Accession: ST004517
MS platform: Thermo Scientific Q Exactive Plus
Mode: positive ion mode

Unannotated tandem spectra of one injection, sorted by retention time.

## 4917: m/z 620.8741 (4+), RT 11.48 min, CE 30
175.0966	4
176.0754	4
177.1121	32
193.0495	71
194.0529	7
198.0885	3
199.1252	9
207.6387	4
221.1385	17
229.6516	6
237.0758	100
238.0793	13
243.1513	5
251.6644	4
265.1649	4
273.6776	4
281.1021	16
283.1749	3
325.1285	9
369.1550	6
369.6993	3
501.7794	3
616.6192	9
616.8691	17
617.1193	11
617.3723	4
620.8761	5
737.7939	3
743.1302	4
743.4655	6
743.8008	4
748.7798	4
763.4555	3
822.1561	5
822.4919	4
827.4812	3

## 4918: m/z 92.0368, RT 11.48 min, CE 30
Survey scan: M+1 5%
52.0188	100
59.9309	18
65.0265	16
89.0019	49

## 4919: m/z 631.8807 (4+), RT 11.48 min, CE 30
175.0965	4
176.0755	4
177.1120	33
193.0495	68
194.0529	8
199.1252	9
207.6383	4
221.1385	17
229.6517	6
237.0758	100
238.0791	13
243.1516	7
251.6645	5
265.1645	4
273.6776	4
281.1021	14
283.1751	4
325.1283	8
347.6858	3
369.1547	6
391.7116	3
435.7383	3
627.6256	11
627.8760	17
628.1257	13
628.3754	6
631.8823	8
752.1299	4
752.4671	4
757.8065	6
758.1406	7
758.4755	5
763.4537	4
778.4653	3
792.8042	4
836.8302	4

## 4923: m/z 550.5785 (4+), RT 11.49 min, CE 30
155.0990	9
176.0751	16
177.1123	51
193.0496	58
194.0527	7
198.0887	10
199.1253	15
221.1385	24
221.6409	7
229.6517	9
237.0759	32
243.1535	7
253.1949	15
265.1643	6
281.1023	30
281.2254	5
282.1055	7
283.1747	6
325.1289	25
327.2024	5
363.3053	11
369.1545	16
381.3156	73
382.3193	23
399.3260	100
400.3299	36
413.1805	9
417.3363	40
418.3398	14
435.3479	18
436.3507	6
452.3737	14
453.3581	61
454.3609	18
470.3847	13
497.2945	8

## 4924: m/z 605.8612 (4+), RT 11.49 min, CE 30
168.1071	10
175.0966	8
176.0758	11
177.1123	65
178.1160	4
190.1203	5
193.0496	77
194.0530	9
198.0889	7
199.1254	21
199.6270	4
221.1387	32
221.6395	6
229.6520	9
237.0761	100
238.0796	14
239.1493	3
243.1522	12
243.6530	4
251.6656	12
263.0913	5
265.1653	7
273.6783	5
281.1021	28
282.1056	4
283.1746	6
295.6923	4
309.1914	4
325.1288	19
326.1322	4
327.2020	6
353.2194	5
369.1548	15
413.1806	6
468.2146	4
723.4396	4

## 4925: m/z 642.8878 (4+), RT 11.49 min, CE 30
177.1122	31
193.0496	65
194.0530	6
199.1254	10
221.1386	16
229.6520	5
237.0760	100
238.0793	13
243.1515	6
251.6648	6
265.1643	4
273.6782	4
281.1023	17
283.1746	3
325.1286	9
369.1544	6
413.1810	3
413.7261	3
435.7394	3
457.7515	3
479.7655	3
638.6329	11
638.8834	23
639.1318	11
639.3831	5
642.8900	7
763.4558	3
767.1432	3
772.4839	6
772.8179	6
773.1517	4
777.7987	3
778.1291	3
792.8058	4
849.4929	3
851.5063	4

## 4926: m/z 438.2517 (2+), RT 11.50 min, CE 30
87.0442	5
89.0598	34
110.0363	3
133.0858	19
163.0390	53
164.0425	4
177.1121	6
207.0653	100
208.0686	11
635.3843	8
636.3898	2
652.4114	9
653.4135	3
696.4353	3

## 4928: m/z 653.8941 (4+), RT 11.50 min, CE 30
193.0495	65
194.0529	6
199.1253	9
207.6386	3
221.1385	16
229.6521	5
237.0759	100
238.0793	12
243.1516	5
251.6646	4
263.0920	3
265.1645	4
273.6783	3
281.1021	16
283.1746	4
325.1286	10
369.1548	7
391.7130	3
413.1797	3
479.7649	3
501.7785	3
645.3851	3
649.6398	10
649.8887	19
650.1385	13
650.3885	7
653.8971	7
778.1267	3
787.1581	5
787.4924	7
787.8256	5
792.8055	3
807.1465	3
807.4804	4
866.1819	3
871.5054	3

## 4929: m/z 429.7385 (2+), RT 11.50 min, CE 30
67.7946	5
73.0289	3
87.0441	6
89.0597	39
97.4244	3
110.0360	3
133.0858	22
149.0233	21
163.0389	60
164.0422	4
177.1119	9
193.0495	44
194.0532	5
207.0652	100
208.0685	11
219.0653	3
221.1385	2
237.0757	19
238.0795	2
297.0391	3
313.0715	2
341.0656	13
342.0678	3
359.0757	9
360.0785	2
385.0916	30
386.0949	8
403.1013	2
635.3829	6
652.4081	4
696.4370	2

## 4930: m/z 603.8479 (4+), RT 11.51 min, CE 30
168.1068	12
168.6087	4
175.0965	8
176.0756	14
177.1121	83
178.1151	6
190.1201	8
193.0495	75
194.0528	6
198.0886	9
199.1253	30
199.6270	6
220.1021	4
221.1386	37
221.6404	5
229.1077	4
229.6515	5
237.0758	100
238.0789	11
243.1515	12
251.1203	4
263.0916	4
265.1649	12
273.1334	3
281.1019	43
282.1055	6
283.1750	10
295.1469	4
309.1915	4
325.1285	30
326.1327	5
327.2007	5
369.1546	18
371.2276	4
413.1805	8
415.2541	4

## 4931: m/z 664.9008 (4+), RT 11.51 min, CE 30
193.0495	63
194.0528	7
198.0885	3
199.1252	8
207.6384	4
221.1385	14
229.6516	5
237.0758	100
238.0792	12
243.1518	6
251.6645	5
265.1646	3
273.6777	4
281.1021	18
282.1051	3
283.1749	3
325.1286	9
369.1545	7
413.1798	3
479.7645	3
660.6462	12
660.8956	21
661.1449	14
661.3951	7
664.9030	12
792.8042	3
796.4937	3
801.8326	4
802.1680	8
802.5013	5
807.1461	3
807.4814	4
821.8187	3
822.1551	4
822.4901	3
894.0200	3

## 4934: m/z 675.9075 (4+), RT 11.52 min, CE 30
193.0495	60
194.0531	7
199.1252	8
221.1385	16
229.6519	6
237.0759	100
238.0794	12
243.1512	5
251.6647	5
265.1642	4
273.6774	3
281.1021	18
283.1749	4
325.1283	10
369.1548	6
413.1798	3
413.7248	3
457.7521	3
671.6519	14
671.9019	23
672.1523	17
672.4023	9
672.6536	4
675.9091	15
792.8059	3
807.4821	3
811.4992	3
816.5079	5
816.8425	7
817.1765	5
821.8207	4
822.1599	4
836.8355	3
837.1655	3
851.5082	3
872.0057	3

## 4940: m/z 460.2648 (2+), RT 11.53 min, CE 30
73.0288	2
87.0441	5
89.0597	33
110.0363	3
133.0858	17
163.0388	44
164.0422	4
177.1120	6
207.0651	100
208.0685	10
221.1386	3
679.4102	6
696.4378	10
697.4413	3

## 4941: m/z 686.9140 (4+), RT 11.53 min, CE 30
193.0496	61
194.0530	6
198.0885	4
199.1252	9
207.6387	4
221.1383	17
229.6516	7
237.0758	100
238.0793	14
243.1511	7
251.6647	5
265.1643	5
281.1021	25
283.1745	4
325.1284	15
369.1544	10
413.1800	5
435.7385	3
501.7757	3
645.3868	5
645.6348	4
682.6575	16
682.9084	22
683.1594	14
683.4104	9
683.6569	3
686.9150	19
807.4788	3
822.1577	3
831.1814	4
831.5197	7
831.8539	4
836.5006	3
836.8326	5
837.1654	3
851.5051	4

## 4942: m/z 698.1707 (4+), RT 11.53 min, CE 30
193.0496	58
194.0530	6
198.0886	4
199.1252	9
221.1385	16
229.6521	5
237.0759	100
238.0794	12
243.1514	5
251.6648	5
265.1646	4
273.6777	3
281.1023	21
282.1058	3
283.1748	4
325.1284	13
369.1551	8
413.1811	4
545.8045	3
656.3938	4
693.6639	16
693.9149	28
694.1660	15
694.4171	8
694.6671	3
698.1718	41
822.1528	3
836.8293	3
845.8585	5
846.1960	7
846.5279	5
851.1714	3
851.5056	4
851.8430	3
866.1811	4
880.8589	3

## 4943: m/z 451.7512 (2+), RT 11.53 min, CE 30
67.8199	4
73.0289	3
80.0547	2
87.0441	6
89.0597	38
110.0362	6
133.0858	21
163.0389	46
164.0423	4
177.1120	8
207.0652	100
208.0685	10
221.1385	3
679.4102	5
696.4375	4

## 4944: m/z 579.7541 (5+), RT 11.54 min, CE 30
199.1253	14
207.6392	3
220.1024	3
221.1386	23
221.6406	3
229.6519	5
237.0759	100
238.0794	12
239.1483	2
243.1517	7
251.6648	4
263.0916	2
265.1653	5
273.6777	4
281.1022	17
282.1058	3
283.1750	4
309.1912	3
325.1286	10
327.2007	4
353.2187	3
369.1544	7
369.6969	2
371.2270	3
413.1807	4
576.3436	7
656.9117	2
667.9156	2
715.6782	4
715.9291	6
716.1779	6
716.4310	3
719.9331	8
720.1849	13
720.4357	10
720.6865	6

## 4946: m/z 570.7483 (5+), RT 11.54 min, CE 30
198.0890	4
199.1252	16
199.6270	3
207.6383	2
219.1225	3
220.1023	3
221.1386	25
221.6399	4
229.6524	4
237.0758	100
238.0792	12
239.1491	2
243.1517	10
243.6530	2
251.6636	3
263.0917	2
265.1645	6
273.6782	3
281.1021	17
282.1052	2
283.1749	6
309.1918	3
325.1286	14
327.2020	3
353.2161	3
369.1542	9
371.2264	3
397.2409	2
413.1797	5
704.6705	4
704.9213	7
705.1718	3
705.4228	3
708.9261	5
709.1777	10
709.4293	6

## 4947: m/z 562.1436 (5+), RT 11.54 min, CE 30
193.0496	70
194.0532	7
198.0887	8
199.1253	17
199.6270	3
207.6389	4
221.1386	28
221.6407	4
229.6512	7
237.0759	100
238.0790	12
243.1521	10
243.6539	4
251.1196	4
251.6651	5
265.1646	9
273.6770	4
281.1022	30
282.1060	5
283.1744	6
307.1189	4
309.1903	5
325.1286	23
327.2023	4
369.1545	15
371.2287	4
413.1822	9
555.3340	4
555.5344	4
558.7394	4
693.6606	4
693.9196	5
697.9204	5
698.1722	6
698.4238	6
932.5049	5

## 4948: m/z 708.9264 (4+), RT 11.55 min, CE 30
198.0886	5
199.1255	11
207.6391	4
219.0652	4
221.1387	19
229.6522	6
237.0760	100
238.0794	13
243.1513	6
251.6651	5
263.0906	3
265.1644	4
281.1024	34
282.1059	6
283.1752	5
295.6911	4
325.1287	22
326.1334	4
369.1551	14
413.1810	6
667.1508	5
667.4008	7
667.6486	4
700.6699	4
704.6709	15
704.9219	24
705.1747	13
705.4240	9
705.6714	4
708.9283	28
851.5150	5
860.5300	4
860.8680	8
861.2091	5
866.1810	5
866.5206	4

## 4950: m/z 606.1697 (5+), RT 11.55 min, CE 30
219.1236	2
221.1386	20
221.6407	3
229.6521	3
237.0760	100
238.0794	12
243.1517	7
243.6533	2
251.6650	3
263.0912	2
265.1647	5
273.6792	2
281.1022	16
282.1050	2
283.1747	4
301.1554	7
309.1904	3
325.1288	10
327.2019	3
353.2173	3
369.1547	7
413.1817	4
599.3592	2
602.5674	4
602.7667	7
602.9640	4
603.1651	2
689.9317	2
694.4393	2
748.9511	3
749.2103	3
749.4510	2
752.9559	5
753.2059	9
753.4551	9
753.7054	4

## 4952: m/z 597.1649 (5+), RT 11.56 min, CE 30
207.6389	2
219.1231	3
220.1027	2
221.1387	23
221.6401	4
229.6523	4
237.0760	100
238.0794	13
239.1486	3
243.1519	9
243.6523	2
251.6649	4
265.1648	6
281.1023	19
282.1058	3
283.1755	5
309.1918	4
325.1285	12
327.2014	4
353.2171	3
369.1549	9
413.1813	5
590.5562	3
593.7609	3
593.9587	5
594.1597	4
678.9224	3
683.1793	2
737.9438	5
738.1910	3
738.4428	2
741.9478	5
742.1985	10
742.4487	8
742.6938	3
742.9476	3

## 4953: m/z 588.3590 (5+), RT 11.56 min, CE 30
207.6387	3
219.0655	3
220.1019	3
221.1387	30
221.6403	5
229.6515	3
237.0760	100
238.0794	12
243.1516	10
243.6542	3
251.6648	4
263.0912	3
265.1645	7
273.6793	4
281.1022	30
282.1055	4
283.1759	6
309.1908	4
325.1289	21
326.1326	3
327.2027	3
353.2160	3
369.1550	15
371.2293	3
413.1802	7
457.2080	3
464.2188	4
581.9479	3
585.1536	7
585.3545	5
667.9227	3
726.9363	4
730.9438	4
731.1913	7
731.4411	6
731.6934	4

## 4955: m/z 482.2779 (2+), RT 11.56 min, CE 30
73.0289	4
87.0442	7
88.0233	2
89.0598	34
104.1070	4
110.0362	9
133.0858	19
163.0390	38
164.0425	3
177.1121	6
207.0653	100
208.0687	10
221.1387	3
473.7646	3
723.4380	5
740.4639	10
741.4673	3

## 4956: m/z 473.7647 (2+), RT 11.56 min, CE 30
73.0290	4
87.0442	8
88.0233	2
89.0598	38
110.0363	7
133.0859	22
149.0235	3
163.0390	42
164.0425	3
177.1123	8
193.0498	6
207.0654	100
208.0687	9
221.1385	3
385.0916	6
723.4379	4
740.4634	4

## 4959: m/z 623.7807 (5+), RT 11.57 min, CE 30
221.1386	29
221.6402	4
229.6520	6
237.0760	100
238.0794	13
243.1518	9
251.6643	5
263.0918	3
265.1647	8
273.6773	4
281.1023	26
282.1057	4
283.1752	5
309.1909	5
325.1285	17
326.1331	3
327.2024	4
353.2166	3
369.1551	12
371.2280	3
413.1815	6
457.2071	4
468.2129	6
605.2964	5
616.9710	3
617.1707	4
620.1874	7
620.3751	19
620.5764	10
620.7755	5
620.9753	4
623.7836	5
716.1976	3
775.2198	6
775.4661	6
775.7136	3

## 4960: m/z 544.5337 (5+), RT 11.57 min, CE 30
190.1199	12
193.0496	100
194.0538	8
198.0887	20
198.5907	5
199.1252	33
219.0660	5
220.1020	6
221.1387	54
221.6399	5
229.6517	6
237.0759	85
238.0794	9
239.1491	6
243.1518	18
251.1202	5
251.6639	6
263.0916	7
265.1650	13
281.1022	66
282.1057	10
283.1756	11
309.1907	8
325.1288	50
326.1320	6
327.2025	9
353.2177	6
361.1864	5
369.1546	30
370.1590	6
371.2285	6
413.1801	16
457.2073	7
459.2809	7
501.2332	5
537.7245	6

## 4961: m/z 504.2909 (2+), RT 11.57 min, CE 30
73.0289	6
80.0547	3
87.0441	8
88.0233	3
89.0598	39
102.0676	3
110.0362	11
124.0806	2
133.0858	22
149.0234	2
163.0390	33
164.0424	3
177.1122	8
193.0497	4
199.1255	2
207.0652	100
208.0687	11
221.1384	4
495.7777	3
767.4630	4
784.4905	9
785.4921	3

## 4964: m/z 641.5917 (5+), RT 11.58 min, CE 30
220.1022	3
221.1387	30
221.6403	4
229.6517	5
237.0760	100
238.0795	14
243.1520	10
243.6537	3
251.6647	4
255.0861	3
263.0918	4
265.1645	7
273.6783	4
281.1024	33
282.1058	5
283.1750	5
307.1187	3
309.1911	4
325.1285	23
326.1331	3
327.2018	5
353.2172	4
369.1549	13
397.2430	3
413.1813	8
457.2062	3
634.5811	4
634.7832	3
637.7867	5
637.9867	13
638.1876	11
638.3869	8
638.5860	4
641.5919	6
797.2328	4
797.4819	3

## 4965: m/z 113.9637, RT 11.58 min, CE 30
51.3376	23
58.0477	19
68.7981	22
71.9578	22
74.2906	18
94.7176	19
97.4255	100
101.5611	18

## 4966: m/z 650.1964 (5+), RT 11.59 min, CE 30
229.6518	5
237.0761	100
238.0795	12
239.1488	3
243.1518	10
251.6644	4
263.0914	4
265.1644	9
273.6786	3
281.1024	35
282.1061	5
283.1748	6
307.1184	3
309.1912	4
323.1146	3
325.1288	23
326.1333	4
327.2015	5
353.2172	4
369.1551	13
371.2275	3
397.2444	3
413.1807	7
457.2095	3
616.7725	3
643.3879	5
643.5874	3
646.5920	12
646.7919	20
646.9916	14
647.1916	9
647.3883	3
752.9568	3
753.2098	3
808.2440	3
808.4841	3

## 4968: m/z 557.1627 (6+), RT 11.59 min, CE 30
237.0760	14
238.0791	1
239.1503	1
243.1517	2
251.6648	1
255.0864	1
265.1641	1
273.1349	1
281.1023	5
282.1059	1
283.1747	1
325.1288	4
326.1318	1
327.2008	1
369.1550	3
370.1588	1
371.2285	1
413.1805	1
415.2554	1
457.2076	1
557.1636	100

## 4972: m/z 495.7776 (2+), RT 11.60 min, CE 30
73.0289	16
73.0652	3
80.0548	8
87.0442	15
88.0232	8
89.0598	66
97.4261	3
102.0677	7
103.0392	3
110.0363	32
110.5379	5
117.0908	2
121.0648	2
124.0804	5
131.0705	2
133.0859	37
146.0938	3
149.0233	5
155.0994	2
163.0390	32
164.0418	4
177.1122	16
193.0494	8
199.1257	4
207.0653	100
208.0686	10
221.1384	7
237.0755	4
281.1016	4
283.1753	2
325.1277	4
351.1631	2
767.4615	3
784.4891	4

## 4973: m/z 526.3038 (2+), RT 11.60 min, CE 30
73.0289	7
80.0547	4
87.0442	10
88.0232	4
89.0598	44
102.0676	4
110.0362	19
110.5380	2
117.0910	2
124.0806	2
131.0701	2
133.0859	27
149.0234	3
163.0389	29
177.1121	10
193.0496	4
199.1253	3
207.0652	100
208.0686	9
221.1383	5
237.0756	2
281.1019	3
517.7910	4
518.2922	2
811.4880	4
828.5159	9
829.5193	3

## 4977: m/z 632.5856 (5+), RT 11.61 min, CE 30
219.1224	4
220.1027	4
221.1387	37
221.6406	5
229.6520	7
237.0760	100
238.0794	12
243.1516	14
251.6649	8
263.0917	4
265.1646	10
273.6782	4
281.1024	32
282.1055	4
283.1748	6
309.1923	5
325.1289	22
326.1323	4
327.2014	6
353.2176	5
369.1550	15
413.1814	7
457.2064	4
625.7779	4
628.9774	4
629.1808	7
629.3818	6
629.5817	4
630.0558	5
630.2211	4
630.3822	5
752.4549	3
755.6619	4
755.8621	5
756.0630	5
756.2638	4

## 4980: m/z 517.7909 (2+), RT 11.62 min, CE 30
73.0289	21
73.0653	3
80.0546	8
87.0442	20
88.0232	12
89.0598	72
102.0676	11
103.0388	3
110.0362	42
110.5379	6
117.0546	4
117.0911	4
124.0807	5
131.0700	4
133.0859	47
134.0891	2
142.9386	3
146.0938	5
149.0234	9
155.0989	3
163.0390	31
176.0755	5
177.1122	20
193.0495	16
198.0883	3
199.1251	5
207.0653	100
208.0687	11
221.1383	8
237.0762	5
265.1664	2
281.1020	6
325.1289	6
385.0919	6
811.4843	2
828.5191	4

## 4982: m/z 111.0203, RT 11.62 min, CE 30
59.8716	17
63.2575	16
67.9064	100
67.9104	34
97.4237	72

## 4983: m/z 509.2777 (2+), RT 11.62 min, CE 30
73.0289	38
73.0653	6
80.0547	20
87.0442	30
88.0232	26
89.0598	100
90.0630	3
102.0676	17
103.0391	4
110.0363	83
110.5379	10
117.0547	4
117.0909	6
124.0806	14
131.0701	4
133.0859	67
134.0892	4
146.0934	7
149.0234	13
154.0625	3
155.0989	6
163.0389	20
168.1070	5
175.0962	4
176.0754	7
177.1122	28
193.0496	20
199.1246	6
207.0654	72
208.0690	6
221.1386	11
237.0757	9
281.1021	11
283.1736	3
325.1278	7
369.1554	5

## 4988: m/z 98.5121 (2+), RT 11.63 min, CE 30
50.5032	7
55.0549	14
55.9362	7
57.9354	25
67.8493	75
68.9477	8
70.0658	11
71.6430	7
72.9376	16
76.7855	9
79.0545	26
81.0700	100
87.0041	25
96.0100	9
110.7448	9
113.9636	24
131.9743	12
169.4569	8
182.7625	9
191.8598	7

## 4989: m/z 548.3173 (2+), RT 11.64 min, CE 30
80.0548	12
87.0442	24
88.0232	13
89.0598	86
90.0632	3
102.0676	12
103.0389	5
110.0363	49
110.5380	6
117.0910	5
124.0806	9
131.0703	4
133.0859	55
134.0892	3
146.0937	5
149.0235	8
155.0990	4
163.0390	29
175.0969	3
176.0757	5
177.1122	23
193.0497	13
198.0888	3
199.1254	6
207.0653	100
208.0686	8
221.1385	10
237.0758	7
243.1516	4
281.1021	6
283.1751	3
325.1288	5
539.8040	4
855.5167	3
872.5426	8
873.5426	4
